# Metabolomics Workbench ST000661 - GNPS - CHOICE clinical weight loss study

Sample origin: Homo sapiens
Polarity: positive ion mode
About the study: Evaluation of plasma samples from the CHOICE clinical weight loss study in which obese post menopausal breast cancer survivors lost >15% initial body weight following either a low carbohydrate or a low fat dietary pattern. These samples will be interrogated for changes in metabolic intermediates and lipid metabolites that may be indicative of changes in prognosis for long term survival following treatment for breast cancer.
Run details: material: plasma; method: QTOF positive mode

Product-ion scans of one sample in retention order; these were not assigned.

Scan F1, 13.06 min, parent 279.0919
**0-4%** 173.054 196.978 219.016 219.056 121.029 218.975 219.089 238.005 183.039 77.040 57.074 171.035 123.001
**4-15%** 158.997 136.921 177.947 159.032 205.084
**15-50%** 201.045 98.976
**50-100%** 279.093 149.023

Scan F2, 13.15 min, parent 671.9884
**0-4%** 371.874 459.995
**4-15%** 339.883 195.036
**15-50%** 636.014 671.991 477.963
**50-100%** 441.986 618.005

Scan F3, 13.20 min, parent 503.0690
**0-4%** 134.977 442.900
**4-15%** 458.902 445.013 442.950 232.993
**15-50%** 503.064 309.037 116.968 253.087 59.064 476.060
**50-100%** 195.035

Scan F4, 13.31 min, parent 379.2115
**0-4%** 101.060 57.074 113.134
**4-15%** 257.004 249.081 379.214 258.952 185.128 116.968
**15-50%** 214.953 195.036
**50-100%** 149.024

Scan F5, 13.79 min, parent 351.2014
**4-15%** 149.026 148.888 116.971
**15-50%** 293.013
**50-100%** 195.037 232.982

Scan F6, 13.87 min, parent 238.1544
**0-4%** 115.956 112.058 110.943 98.977 196.129 139.087 59.055 57.074 95.028 112.049
**4-15%** 196.107 154.069 88.936 114.951 134.979
**15-50%** 238.156 195.037 117.973 196.143 84.083
**50-100%** 116.968 196.039
